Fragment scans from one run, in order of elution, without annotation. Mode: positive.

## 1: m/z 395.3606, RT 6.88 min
# mass|Relative
81.038|0.26
95.056|0.35
105.042|0.29
109.074|0.27
131.061|0.29
133.077|0.51
145.078|0.97
147.094|0.60
157.080|0.32
159.095|1.00
161.111|0.26
173.112|0.27
199.130|0.24
395.359|0.60

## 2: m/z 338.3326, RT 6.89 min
# mass|Relative
69.036|0.06
85.071|0.09
95.056|0.07
97.036|0.08
97.072|0.07
100.048|0.08
102.063|0.07
107.058|0.12
109.073|0.10
114.065|0.10
121.076|0.08
284.282|1.00
285.286|0.09
338.334|0.57

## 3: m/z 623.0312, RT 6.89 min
# mass|Relative
289.931|0.06
331.944|0.08
351.952|0.08
393.964|0.17
413.970|0.12
415.967|0.12
455.983|0.17
457.979|0.06
475.990|0.20
477.986|0.32
540.004|0.90
541.009|0.10
558.014|0.29
623.032|1.00

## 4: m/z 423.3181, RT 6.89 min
# mass|Relative
83.055|0.04
95.057|0.05
107.057|0.04
109.074|0.05
121.075|0.05
133.078|0.03
135.093|0.04
147.094|0.05
149.109|0.03
161.112|0.05
175.128|0.03
269.212|0.04
405.347|0.04
423.317|1.00

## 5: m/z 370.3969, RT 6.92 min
# mass|Relative
69.037|0.01
83.054|0.01
85.070|0.01
95.056|0.01
97.073|0.01
109.074|0.02
300.278|0.02
352.386|0.20
353.388|0.05
368.381|0.02
368.417|0.01
370.397|1.00

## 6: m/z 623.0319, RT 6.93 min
# mass|Relative
289.933|0.06
331.945|0.11
351.952|0.08
393.964|0.18
413.972|0.12
415.966|0.13
455.983|0.19
457.980|0.07
475.990|0.21
477.985|0.34
540.004|0.94
541.006|0.10
558.016|0.31
623.031|1.00

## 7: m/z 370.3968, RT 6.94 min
# mass|Relative
285.003|0.01
300.278|0.01
312.315|0.04
352.386|0.22
353.387|0.05
354.392|0.01
368.383|0.03
368.419|0.01
370.397|1.00

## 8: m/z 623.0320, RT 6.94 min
# mass|Relative
289.932|0.06
331.944|0.10
351.951|0.08
393.963|0.20
413.971|0.11
415.967|0.13
455.983|0.17
457.979|0.06
475.990|0.19
477.986|0.33
540.004|0.90
541.006|0.10
558.015|0.27
623.032|1.00

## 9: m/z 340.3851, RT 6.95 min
# mass|Relative
71.051|0.01
83.054|0.01
85.070|0.01
88.046|0.01
95.055|0.01
111.055|0.01
114.065|0.01
135.093|0.01
256.246|0.01
284.281|0.01
298.301|0.01
324.347|0.01
338.332|0.05
340.385|1.00

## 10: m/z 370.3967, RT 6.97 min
# mass|Relative
312.315|0.15
313.320|0.02
327.332|0.01
352.386|0.23
353.388|0.05
368.381|0.02
368.412|0.01
370.396|1.00

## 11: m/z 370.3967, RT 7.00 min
# mass|Relative
312.315|0.15
313.318|0.03
352.386|0.23
353.389|0.06
368.382|0.01
370.396|1.00

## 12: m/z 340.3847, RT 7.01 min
# mass|Relative
256.250|0.02
338.332|0.40
340.384|1.00

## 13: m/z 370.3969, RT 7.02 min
# mass|Relative
97.072|0.01
312.316|0.08
352.385|0.21
353.388|0.04
354.386|0.01
368.380|0.01
370.396|1.00

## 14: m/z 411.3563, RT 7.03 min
# mass|Relative
107.058|0.50
109.074|0.62
133.077|0.50
145.078|0.69
147.094|0.54
157.080|0.97
159.095|0.93
175.092|0.49
212.219|0.82
240.254|0.98
296.320|0.50
393.345|1.00
409.342|0.74
411.355|0.82

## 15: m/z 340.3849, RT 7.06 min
# mass|Relative
338.332|0.70
340.384|1.00

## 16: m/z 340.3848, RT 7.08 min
# mass|Relative
338.332|0.36
340.385|1.00

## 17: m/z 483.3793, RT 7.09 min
# mass|Relative
109.073|0.04
121.076|0.05
123.091|0.04
135.093|0.08
149.073|0.08
177.144|0.05
189.144|0.08
191.160|0.05
215.162|0.04
233.175|0.08
277.168|0.05
287.224|0.15
423.357|0.06
483.380|1.00

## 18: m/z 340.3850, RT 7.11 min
# mass|Relative
338.333|0.66
340.385|1.00

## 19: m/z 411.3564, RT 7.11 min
# mass|Relative
95.057|0.19
119.060|0.18
121.075|0.22
156.152|0.48
157.080|0.21
159.095|0.18
212.219|0.72
240.254|1.00
268.285|0.17
296.321|0.44
394.432|0.24
397.339|0.19
409.339|0.54
411.355|0.72

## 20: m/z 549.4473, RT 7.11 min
# mass|Relative
133.075|0.01
159.097|0.01
260.222|0.02
293.197|0.30
294.200|0.06
528.436|0.01
546.428|0.09
547.429|0.18
549.447|1.00

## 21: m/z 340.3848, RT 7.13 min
# mass|Relative
338.333|0.34
340.384|1.00

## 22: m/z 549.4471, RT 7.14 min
# mass|Relative
83.053|0.02
93.041|0.02
97.072|0.02
109.073|0.02
165.073|0.02
263.109|0.02
293.197|0.34
294.202|0.07
297.168|0.01
437.335|0.01
546.427|0.14
547.339|0.01
547.433|0.31
549.447|1.00

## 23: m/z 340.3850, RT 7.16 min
# mass|Relative
71.052|0.01
81.038|0.01
85.071|0.01
86.030|0.01
86.075|0.01
88.046|0.02
100.048|0.01
102.064|0.01
116.081|0.01
130.098|0.01
144.114|0.01
256.248|0.01
338.332|0.13
340.384|1.00

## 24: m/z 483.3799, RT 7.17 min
# mass|Relative
95.057|0.12
109.073|0.14
123.092|0.14
135.091|0.10
147.093|0.09
180.156|0.26
189.143|0.12
208.190|0.20
277.169|0.10
287.225|0.14
387.283|0.12
480.448|0.10
481.363|0.12
483.378|1.00

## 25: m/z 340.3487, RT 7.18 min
# mass|Relative
85.070|0.01
88.046|0.03
102.064|0.04
116.080|0.02
130.098|0.01
144.115|0.01
158.133|0.01
186.166|0.01
200.183|0.01
228.218|0.01
242.232|0.01
256.249|0.01
338.333|0.04
340.348|1.00

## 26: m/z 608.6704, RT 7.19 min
# mass|Relative
109.074|0.01
296.320|0.20
297.324|0.04
300.313|0.02
324.353|0.01
352.385|0.18
353.388|0.05
356.383|0.02
590.660|0.08
591.661|0.03
605.433|0.02
606.430|0.02
606.469|0.03
608.669|1.00

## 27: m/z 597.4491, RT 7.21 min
# mass|Relative
411.352|0.01
443.346|0.03
444.350|0.01
469.361|0.02
487.372|0.07
488.376|0.02
554.433|0.02
593.676|0.01
594.282|0.02
594.449|0.01
594.681|0.04
595.278|0.01
595.431|0.01
597.448|1.00

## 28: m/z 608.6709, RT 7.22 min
# mass|Relative
282.304|0.01
296.320|0.19
297.323|0.04
300.311|0.03
324.354|0.02
352.386|0.17
353.388|0.05
356.381|0.03
590.661|0.06
591.663|0.03
605.422|0.02
605.459|0.02
606.474|0.02
608.671|1.00

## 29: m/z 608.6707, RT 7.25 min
# mass|Relative
296.320|0.21
297.322|0.04
300.315|0.01
324.354|0.01
352.386|0.19
353.387|0.05
356.382|0.02
590.660|0.05
591.660|0.03
605.440|0.02
605.507|0.03
606.458|0.02
606.508|0.02
608.670|1.00

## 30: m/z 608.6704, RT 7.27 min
# mass|Relative
296.320|0.21
297.323|0.05
300.317|0.02
324.357|0.01
352.385|0.17
353.388|0.04
356.380|0.03
590.658|0.06
591.661|0.04
605.426|0.02
605.479|0.02
605.510|0.02
606.477|0.04
608.670|1.00

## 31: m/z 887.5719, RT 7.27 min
# mass|Relative
575.264|0.09
593.272|0.04
885.556|1.00
887.570|0.75

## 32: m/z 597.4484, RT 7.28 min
# mass|Relative
95.056|0.06
409.343|0.05
411.355|0.62
412.355|0.18
423.354|0.05
443.343|0.06
487.375|0.05
594.276|0.16
594.415|0.06
594.453|0.09
594.683|0.29
595.272|0.08
595.435|0.13
597.449|1.00

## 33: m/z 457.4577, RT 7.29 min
# mass|Relative
67.022|0.10
81.039|0.43
83.055|0.14
95.056|1.00
96.059|0.09
97.072|0.15
109.074|0.55
113.069|0.11
123.091|0.28
137.109|0.15
151.125|0.10
403.424|0.19
404.425|0.08
411.358|0.12

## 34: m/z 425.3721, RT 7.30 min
# mass|Relative
95.057|0.34
107.058|0.29
109.074|0.45
121.075|0.31
123.091|0.28
133.077|0.31
135.093|0.48
147.093|0.28
161.112|0.34
165.070|1.00
189.145|0.35
191.161|0.31
205.177|0.34
425.368|0.40

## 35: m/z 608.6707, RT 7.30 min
# mass|Relative
296.320|0.19
297.324|0.06
300.315|0.02
317.198|0.01
352.387|0.16
353.388|0.05
356.380|0.02
433.307|0.01
590.659|0.06
591.664|0.03
605.431|0.03
605.498|0.02
606.476|0.03
608.670|1.00

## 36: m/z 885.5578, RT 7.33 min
# mass|Relative
437.188|0.03
515.242|0.02
547.270|0.02
575.266|0.09
576.268|0.04
592.269|0.02
593.276|0.06
607.253|0.02
608.258|0.02
825.535|0.02
826.541|0.02
827.548|0.05
828.556|0.02
885.558|1.00

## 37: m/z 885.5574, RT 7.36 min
# mass|Relative
437.187|0.05
515.242|0.02
547.257|0.02
575.263|0.11
576.267|0.03
592.267|0.03
593.272|0.06
607.258|0.02
609.272|0.02
825.534|0.03
826.534|0.02
827.552|0.05
828.557|0.02
885.557|1.00

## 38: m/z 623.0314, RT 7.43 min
# mass|Relative
181.102|0.09
331.944|0.08
393.963|0.20
413.970|0.14
415.966|0.12
455.983|0.19
475.990|0.20
477.986|0.38
540.005|0.98
541.008|0.10
558.015|0.32
620.709|0.14
621.451|0.27
623.032|1.00

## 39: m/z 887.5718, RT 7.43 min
# mass|Relative
515.238|0.04
547.267|0.07
548.272|0.03
575.264|0.26
576.268|0.09
592.267|0.04
593.276|0.09
594.278|0.03
607.255|0.04
825.530|0.03
827.548|0.08
828.555|0.05
885.558|0.61
887.572|1.00

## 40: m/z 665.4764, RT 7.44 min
# mass|Relative
191.086|0.02
193.101|0.03
204.094|0.03
235.078|0.02
263.112|0.02
341.161|0.02
352.387|0.06
353.387|0.02
495.260|0.02
633.447|0.03
647.462|0.02
662.501|0.05
663.463|0.12
665.476|1.00

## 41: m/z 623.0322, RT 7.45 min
# mass|Relative
181.103|0.11
331.944|0.11
351.952|0.11
393.964|0.23
413.971|0.15
455.983|0.19
475.990|0.24
477.984|0.39
540.003|1.00
541.006|0.11
558.015|0.29
620.707|0.15
621.452|0.16
623.031|1.00

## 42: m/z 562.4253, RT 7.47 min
# mass|Relative
529.390|0.04
544.413|1.00
545.415|0.40
546.419|0.07
559.432|0.07
562.422|0.09

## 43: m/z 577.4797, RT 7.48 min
# mass|Relative
240.087|0.01
293.197|0.28
294.201|0.06
317.199|0.01
505.361|0.04
506.366|0.02
537.391|0.02
574.473|0.04
575.376|0.02
575.460|0.07
577.480|1.00

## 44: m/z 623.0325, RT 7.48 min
# mass|Relative
181.103|0.09
331.946|0.09
393.966|0.21
413.971|0.15
415.966|0.13
455.984|0.20
475.989|0.21
477.986|0.34
540.005|0.95
541.003|0.09
558.015|0.32
620.707|0.15
621.450|0.16
623.031|1.00

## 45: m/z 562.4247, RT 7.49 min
# mass|Relative
264.088|0.05
282.269|0.06
310.301|0.05
529.385|0.06
544.413|1.00
545.416|0.49
546.421|0.07
559.435|0.12
560.441|0.10
562.430|0.05

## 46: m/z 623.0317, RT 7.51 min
# mass|Relative
331.943|0.10
351.952|0.07
393.964|0.18
413.970|0.12
415.968|0.10
455.982|0.16
475.990|0.17
477.984|0.32
540.004|0.76
541.007|0.08
558.015|0.24
620.705|0.16
621.450|0.07
623.031|1.00

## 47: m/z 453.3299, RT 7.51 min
# mass|Relative
95.057|0.16
109.073|0.12
121.075|0.08
123.090|0.11
133.077|0.07
135.093|0.18
187.017|1.00
188.021|0.14
191.162|0.22
241.178|0.09
283.229|0.08
301.241|0.08
423.358|0.12
453.328|0.12

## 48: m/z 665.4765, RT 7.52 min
# mass|Relative
191.086|0.05
193.103|0.02
204.094|0.02
235.077|0.02
341.162|0.02
352.385|0.09
353.388|0.04
356.384|0.03
551.325|0.03
629.515|0.02
646.731|0.02
662.503|0.07
663.464|0.18
665.475|1.00

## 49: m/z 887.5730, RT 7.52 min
# mass|Relative
547.236|0.05
547.262|0.06
548.273|0.04
575.266|0.18
576.262|0.06
593.275|0.08
594.279|0.03
607.255|0.09
608.256|0.03
609.267|0.04
827.545|0.06
828.550|0.04
885.555|0.41
887.571|1.00

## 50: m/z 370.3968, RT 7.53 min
# mass|Relative
352.387|0.23
353.388|0.04
368.382|0.11
368.417|0.12
370.396|1.00

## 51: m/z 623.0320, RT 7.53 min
# mass|Relative
289.933|0.06
331.945|0.12
393.964|0.18
413.972|0.12
415.967|0.11
455.984|0.14
457.978|0.06
475.990|0.19
477.986|0.31
540.004|0.86
541.005|0.09
558.015|0.26
620.706|0.13
623.032|1.00

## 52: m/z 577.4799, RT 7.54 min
# mass|Relative
291.185|0.01
293.197|0.33
294.202|0.06
317.200|0.03
318.202|0.04
319.218|0.01
505.359|0.03
537.393|0.02
574.453|0.09
575.462|0.15
577.479|1.00

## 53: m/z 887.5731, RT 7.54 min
# mass|Relative
515.241|0.03
547.237|0.06
575.263|0.17
576.269|0.09
593.277|0.07
594.279|0.04
607.254|0.09
608.256|0.04
609.265|0.05
825.535|0.03
827.550|0.08
828.561|0.05
885.556|0.41
887.572|1.00

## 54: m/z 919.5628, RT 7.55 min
# mass|Relative
575.264|0.60
576.270|0.22
591.261|0.24
593.270|0.13
607.256|0.19
609.234|0.15
661.301|0.44
662.307|0.14
899.533|0.15
901.549|0.34
902.553|0.23
903.551|0.14
917.548|0.60
919.561|1.00

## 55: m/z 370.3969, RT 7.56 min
# mass|Relative
352.384|0.23
353.390|0.06
368.381|0.07
368.417|0.14
370.396|1.00

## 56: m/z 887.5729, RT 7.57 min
# mass|Relative
547.265|0.08
575.266|0.21
576.269|0.08
592.266|0.04
593.274|0.07
594.279|0.03
607.257|0.11
608.255|0.05
609.263|0.03
825.537|0.03
827.550|0.07
828.555|0.04
885.558|0.54
887.572|1.00

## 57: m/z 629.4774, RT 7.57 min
# mass|Relative
209.098|0.01
313.261|0.02
317.200|0.13
318.205|0.03
319.215|0.02
373.226|0.05
374.231|0.02
375.243|0.02
411.355|0.01
513.345|0.01
591.393|0.02
626.479|0.03
627.495|0.23
629.477|1.00

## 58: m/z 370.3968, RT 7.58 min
# mass|Relative
352.385|0.23
353.389|0.05
368.382|0.06
368.416|0.14
370.396|1.00

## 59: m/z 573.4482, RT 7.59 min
# mass|Relative
95.055|0.02
195.081|0.03
317.199|0.58
318.202|0.11
411.356|0.11
412.358|0.03
505.367|0.03
570.427|0.03
571.435|0.08
573.449|1.00

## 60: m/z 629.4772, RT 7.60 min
# mass|Relative
161.111|0.01
313.264|0.01
317.198|0.13
318.200|0.04
319.214|0.04
320.220|0.01
373.226|0.05
375.243|0.02
377.252|0.01
591.392|0.03
626.482|0.03
627.495|0.24
627.573|0.01
629.475|1.00

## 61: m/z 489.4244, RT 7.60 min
# mass|Relative
180.155|0.06
208.187|0.03
254.198|0.02
447.358|0.02
464.441|0.03
468.413|0.02
469.416|0.02
486.392|0.02
487.409|0.39
489.424|1.00

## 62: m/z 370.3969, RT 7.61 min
# mass|Relative
71.052|0.01
352.385|0.20
353.389|0.05
368.382|0.13
368.416|0.14
370.396|1.00

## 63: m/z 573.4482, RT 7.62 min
# mass|Relative
93.040|0.03
317.198|0.59
318.202|0.11
319.213|0.04
411.356|0.11
473.355|0.05
570.453|0.03
571.438|0.06
573.446|1.00

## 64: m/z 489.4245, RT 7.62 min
# mass|Relative
123.089|0.03
180.156|0.06
468.415|0.04
487.410|0.57
489.424|1.00

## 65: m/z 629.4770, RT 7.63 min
# mass|Relative
109.076|0.01
191.087|0.01
313.267|0.02
317.199|0.12
318.201|0.03
319.215|0.05
373.228|0.07
374.232|0.01
375.244|0.02
411.355|0.02
591.386|0.01
626.478|0.04
627.497|0.31
629.477|1.00

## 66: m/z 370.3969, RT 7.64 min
# mass|Relative
85.071|0.01
352.385|0.24
353.389|0.05
368.382|0.27
368.417|0.15
370.397|1.00

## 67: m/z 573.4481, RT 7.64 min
# mass|Relative
125.993|0.03
317.198|0.65
318.202|0.10
319.212|0.05
411.355|0.10
412.367|0.03
473.354|0.03
571.424|0.08
571.471|0.08
573.447|1.00

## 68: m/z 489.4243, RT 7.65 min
# mass|Relative
137.110|0.02
165.068|0.02
180.155|0.02
208.187|0.02
447.357|0.03
468.418|0.07
469.426|0.02
486.427|0.02
487.408|0.44
489.425|1.00

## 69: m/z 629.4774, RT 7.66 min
# mass|Relative
317.199|0.23
319.217|0.11
373.233|0.07
375.244|0.04
626.442|0.05
626.482|0.07
627.496|0.84
629.479|1.00

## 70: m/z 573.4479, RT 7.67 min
# mass|Relative
95.058|0.02
107.060|0.02
109.073|0.02
125.993|0.02
310.126|0.02
317.198|0.49
318.200|0.13
319.210|0.05
412.363|0.03
473.354|0.04
570.476|0.03
571.460|0.07
571.509|0.04
573.449|1.00

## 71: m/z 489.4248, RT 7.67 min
# mass|Relative
123.090|0.02
180.155|0.06
208.193|0.02
447.359|0.03
468.417|0.05
469.412|0.02
486.388|0.02
487.359|0.06
487.409|0.48
489.425|1.00

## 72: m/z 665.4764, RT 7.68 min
# mass|Relative
191.087|0.07
193.102|1.00
194.106|0.08
235.079|0.19
237.095|0.39
352.385|0.28
353.389|0.08
395.176|0.16
495.259|0.05
551.328|0.06
646.723|0.05
662.517|0.23
663.463|0.30
665.476|0.14

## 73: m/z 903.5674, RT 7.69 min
# mass|Relative
515.241|0.08
533.214|0.09
575.263|0.46
576.266|0.18
591.259|0.20
592.254|0.08
593.237|0.14
594.246|0.07
883.542|0.12
884.552|0.05
885.558|0.16
886.569|0.13
901.555|0.31
903.567|1.00

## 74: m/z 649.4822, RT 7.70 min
# mass|Relative
193.101|0.06
204.095|0.06
209.063|0.07
261.209|0.04
395.249|0.05
468.352|0.17
469.357|0.08
495.262|0.09
519.364|0.05
551.330|0.06
634.579|0.08
646.493|0.06
647.466|0.21
649.480|1.00

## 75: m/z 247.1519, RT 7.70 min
# mass|Relative
107.033|0.08
124.061|1.00
148.065|0.25
165.092|0.11

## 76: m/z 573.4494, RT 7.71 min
# mass|Relative
95.056|0.08
107.059|0.09
119.058|0.06
123.090|0.06
317.202|0.34
319.213|0.43
320.217|0.12
412.354|0.08
552.483|0.07
570.486|0.18
570.540|0.09
571.430|0.27
571.466|0.34
573.450|1.00

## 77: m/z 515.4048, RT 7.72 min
# mass|Relative
256.251|0.05
283.253|0.05
481.362|0.07
483.377|0.63
484.381|0.26
485.384|0.03
512.510|0.04
513.390|0.15
513.502|0.03
515.405|1.00

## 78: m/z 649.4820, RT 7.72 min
# mass|Relative
193.101|0.03
204.095|0.05
278.232|0.03
395.247|0.03
439.200|0.03
468.353|0.13
469.358|0.04
495.264|0.11
551.325|0.07
607.387|0.03
634.577|0.05
646.505|0.04
647.468|0.14
649.481|1.00

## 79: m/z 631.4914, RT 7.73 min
# mass|Relative
313.263|0.03
319.214|0.10
321.229|0.03
375.243|0.04
628.499|0.09
629.373|0.69
629.508|0.16
631.491|1.00

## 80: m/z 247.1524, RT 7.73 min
# mass|Relative
107.033|0.12
124.062|1.00
125.064|0.11
148.064|0.24
165.093|0.09

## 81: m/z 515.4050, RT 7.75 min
# mass|Relative
256.251|0.04
283.252|0.03
483.378|0.60
484.381|0.18
485.386|0.03
515.404|1.00

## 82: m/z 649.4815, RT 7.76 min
# mass|Relative
204.094|0.06
278.235|0.03
468.354|0.13
469.356|0.05
495.264|0.12
496.267|0.02
551.329|0.08
552.327|0.02
607.393|0.03
617.455|0.04
634.580|0.03
646.515|0.03
647.465|0.08
649.481|1.00

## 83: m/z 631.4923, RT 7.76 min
# mass|Relative
313.262|0.03
319.214|0.13
375.245|0.05
628.499|0.04
629.373|0.69
629.510|0.11
631.492|1.00

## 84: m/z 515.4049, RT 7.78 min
# mass|Relative
483.377|0.62
484.381|0.20
485.384|0.04
515.404|1.00

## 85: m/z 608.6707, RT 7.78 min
# mass|Relative
165.070|0.12
181.103|0.04
296.320|0.21
297.324|0.04
352.386|0.16
353.389|0.06
439.198|0.04
495.263|0.10
551.326|0.03
590.661|0.06
591.664|0.03
605.477|0.04
606.473|0.03
608.671|1.00

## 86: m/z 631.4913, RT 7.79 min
# mass|Relative
313.264|0.04
319.214|0.14
320.216|0.03
375.245|0.05
629.373|0.70
629.508|0.06
631.491|1.00

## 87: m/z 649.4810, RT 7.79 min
# mass|Relative
204.094|0.08
211.077|0.05
439.201|0.06
468.353|0.13
469.358|0.05
495.265|0.24
496.262|0.04
551.327|0.15
607.391|0.08
608.414|0.05
617.455|0.07
618.458|0.04
647.469|0.15
649.481|1.00

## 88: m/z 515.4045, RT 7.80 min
# mass|Relative
483.377|0.65
484.380|0.23
485.383|0.03
515.404|1.00

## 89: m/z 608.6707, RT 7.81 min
# mass|Relative
165.070|0.13
181.102|0.03
296.320|0.22
297.323|0.05
313.263|0.03
352.386|0.21
353.390|0.05
439.197|0.03
495.264|0.06
590.659|0.06
591.662|0.04
605.487|0.03
606.480|0.03
608.670|1.00

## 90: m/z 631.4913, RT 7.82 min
# mass|Relative
313.263|0.03
319.214|0.17
320.219|0.03
375.244|0.07
474.310|0.04
530.370|0.03
629.372|0.49
629.508|0.07
631.491|1.00

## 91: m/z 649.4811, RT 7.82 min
# mass|Relative
204.093|0.07
211.077|0.11
468.353|0.12
495.265|0.21
496.264|0.05
551.329|0.20
607.388|0.10
608.420|0.23
609.425|0.11
617.457|0.19
618.455|0.11
647.465|0.14
647.516|0.09
649.481|1.00

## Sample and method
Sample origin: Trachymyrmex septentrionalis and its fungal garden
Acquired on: impact HD
Chamber: bottom
Material: fungus garden
Extract: dichloromethane:methanol 2:1
Latitude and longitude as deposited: 34.92 N, 79.35 W
Title: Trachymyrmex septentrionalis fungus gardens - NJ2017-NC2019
